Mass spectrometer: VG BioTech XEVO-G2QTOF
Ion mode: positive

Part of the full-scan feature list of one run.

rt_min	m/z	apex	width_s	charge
11.01	282.220	1.2e2	8	-
11.01	359.217	1.1e2	7	-
11.02	335.195	2.5e2	23	-
11.02	482.408	2.2e2	8	-
11.02	185.115	1.7e2	5	-
11.02	591.397	1.6e2	8	-
11.02	163.039	1.4e2	9	-
11.02	169.084	1.2e2	6	-
11.06	611.327	2.0e2	6	-
11.06	367.193	1.7e2	8	-
11.06	233.077	1.4e2	10	-
11.07	142.096	2.5e2	31	-
11.07	241.182	2.0e2	7	-
11.07	315.255	2.0e2	9	-
11.07	241.159	1.5e2	12	-
11.07	191.956	1.3e2	6	-
11.07	251.181	1.3e2	8	-
11.08	187.126	3.3e2	11	-
11.08	200.163	3.0e2	7	-
11.08	391.286	2.6e2	18	-
11.08	182.986	1.6e2	16	-
11.08	90.505	1.5e2	7	-
11.08	268.264	1.2e2	4	-
11.10	142.099	3.2e2	12	-
11.11	184.982	2.1e2	11	-
11.11	767.501	1.8e2	5	-
11.11	411.214	1.7e2	8	-
11.11	549.170	1.4e2	3	-
11.12	149.020	3.1e2	3	-
11.13	226.180	4.3e2	12	-
11.13	634.438	1.2e2	3	-
11.13	525.225	1.2e2	5	-
11.14	235.177	4.5e2	15	-
11.14	245.114	3.4e2	3	-
11.14	102.091	2.4e2	8	-
11.14	354.339	2.3e2	6	-
11.14	158.153	2.1e2	3	-
11.14	101.060	1.5e2	7	-
11.14	249.259	1.2e2	6	-
11.14	392.285	1.2e2	5	-
11.15	349.179	2.8e2	4	-
11.15	295.228	2.6e2	12	-
11.15	187.123	2.3e2	14	-
11.15	200.166	2.2e2	11	-
11.15	351.195	1.8e2	5	-
11.15	195.122	1.8e2	6	-
11.15	415.189	1.6e2	7	-
11.15	334.050	1.5e2	3	-
11.15	103.129	1.1e2	6	-
11.16	226.178	4.7e2	5	-
11.16	202.180	3.9e2	23	-
11.16	565.158	2.1e2	3	-
11.16	235.187	2.0e2	5	-
11.16	103.958	1.2e2	6	-
11.19	594.269	4.4e2	4	-
11.19	345.255	1.2e2	5	-
11.20	170.095	3.4e2	7	-
11.20	367.189	2.1e2	6	-
11.20	158.152	1.4e2	11	-
11.20	561.367	1.2e2	3	-
11.20	338.353	1.2e2	6	-
11.21	279.230	2.5e2	5	-
11.21	517.349	2.2e2	5	-
11.21	181.123	1.6e2	9	-
11.22	335.201	3.1e2	14	-
11.22	501.100	3.0e2	3	-
11.22	236.141	2.4e2	7	-
11.22	158.115	2.2e2	8	-
11.22	284.912	2.1e2	3	-
11.22	524.448	1.2e2	4	-
11.22	255.156	1.2e2	6	-
11.23	200.163	3.3e2	5	-
11.23	365.177	1.8e2	2	-
11.23	452.395	1.6e2	7	-
11.23	445.290	1.2e2	3	-
11.23	649.428	1.1e2	6	-
11.24	281.249	4.3e2	5	-
11.24	271.277	3.4e2	8	-
11.24	100.074	3.3e2	7	-
11.24	473.320	2.6e2	6	-
11.24	207.155	2.3e2	7	-
11.24	279.090	1.9e2	4	-
11.24	391.280	1.7e2	4	-
11.25	189.959	2.8e2	5	-
11.25	241.165	2.1e2	9	-
11.25	293.206	2.1e2	11	-
11.25	525.215	2.0e2	2	-
11.25	191.956	1.8e2	3	-
11.25	102.089	1.8e2	2	-
11.25	233.078	1.3e2	4	-
11.25	413.168	1.2e2	12	-
11.26	289.137	3.1e2	10	-
11.26	354.407	2.6e2	10	-
11.26	270.283	2.0e2	7	-
11.26	236.147	1.9e2	7	-
11.26	351.204	1.8e2	4	-
11.26	381.166	1.6e2	13	-
11.27	295.231	1.8e2	3	-
11.27	282.223	1.4e2	2	-
11.28	231.101	1.3e2	6	-
11.29	186.980	1.4e2	7	-
11.30	256.261	1.3e2	7	-
11.33	207.159	2.4e2	11	-
11.34	226.180	4.4e2	12	-
11.34	525.231	3.1e2	15	-
11.34	351.188	2.9e2	12	-
11.34	409.164	2.6e2	5	-
11.34	337.214	1.8e2	9	-
11.34	195.122	1.6e2	9	-
11.34	184.132	1.5e2	7	-
11.34	86.080	1.2e2	6	-
11.34	369.191	1.2e2	6	-
11.35	367.191	2.7e2	4	-
11.35	234.959	1.8e2	7	-
11.35	385.199	1.4e2	13	-
11.35	425.157	1.4e2	4	-
11.35	459.303	1.3e2	6	-
11.36	565.144	3.5e2	11	-
11.36	143.126	2.7e2	4	-
11.36	254.148	2.5e2	11	-
11.36	226.175	2.3e2	10	-
11.36	610.183	1.9e2	6	-
11.36	235.135	1.7e2	10	-
11.36	282.224	1.2e2	5	-
11.37	234.963	2.4e2	7	-
11.37	283.261	2.0e2	6	-
11.37	236.961	1.7e2	11	-
11.37	415.188	1.6e2	7	-
11.37	336.202	1.3e2	4	-
11.38	353.201	1.5e2	5	-
11.39	606.296	4.7e2	3	-
11.39	236.141	2.9e2	4	-
11.40	349.174	2.8e2	13	-
11.40	187.121	2.4e2	6	-
11.40	112.018	2.1e2	6	-
11.41	233.084	1.4e2	13	-
11.42	158.118	2.9e2	10	-
11.42	363.150	2.2e2	6	-
11.42	383.175	1.5e2	2	-
11.42	140.992	1.2e2	8	-
11.42	632.116	1.2e2	7	-
11.43	225.164	3.6e2	9	-
11.43	565.137	2.2e2	17	-
11.43	339.352	2.0e2	10	-
11.43	189.963	1.9e2	18	-
11.43	479.313	1.4e2	8	-
11.43	425.151	1.4e2	8	-
11.46	112.084	2.6e2	4	-
11.46	556.334	2.2e2	5	-
11.46	321.129	1.7e2	5	-
11.46	226.189	1.5e2	8	-
11.46	413.176	1.4e2	6	-
11.46	115.087	1.2e2	6	-
11.46	182.186	1.2e2	7	-
11.47	524.350	3.5e2	5	-
11.47	920.682	2.2e2	5	-
11.47	631.113	1.8e2	10	-
11.49	279.161	4.7e2	5	-
11.49	1029.657	3.6e2	6	-
11.49	112.088	3.5e2	8	-
11.49	479.827	3.0e2	5	-
11.49	899.593	2.8e2	4	-
11.49	279.097	2.1e2	9	-
11.49	337.211	2.1e2	6	-
11.49	282.221	1.3e2	5	-
11.50	501.838	4.1e2	8	2
11.50	367.185	3.3e2	14	-
11.50	354.407	2.7e2	15	-
11.50	854.551	2.4e2	9	-
11.50	480.322	1.7e2	9	-
11.50	132.139	1.6e2	5	-
11.50	503.332	1.6e2	8	-
11.50	535.309	1.6e2	5	-
11.50	493.319	1.5e2	11	-
11.50	876.654	1.5e2	6	-
11.50	143.128	1.5e2	2	-
11.50	471.319	1.4e2	7	-
11.51	233.077	2.1e2	16	-
11.51	409.166	2.0e2	15	-
11.51	88.076	1.4e2	2	-
11.53	766.511	4.6e2	10	1
11.53	409.272	4.1e2	5	-
11.53	512.808	3.4e2	6	-
11.53	811.543	3.4e2	7	-
11.53	700.565	3.1e2	8	-
11.53	986.637	3.1e2	6	-
11.53	788.620	1.6e2	9	-
11.53	275.129	1.2e2	8	-
11.53	635.420	1.2e2	9	-
11.53	728.187	1.1e2	10	-
11.54	854.580	3.8e2	8	1
11.54	635.433	2.2e2	6	-
11.54	612.505	2.1e2	8	-
11.54	102.074	1.5e2	12	-
11.54	399.208	1.3e2	7	-
11.55	722.503	4.4e2	5	-
11.55	656.527	4.0e2	6	-
11.55	700.548	2.3e2	6	-
11.55	184.984	2.0e2	12	-
11.55	745.579	1.4e2	6	-
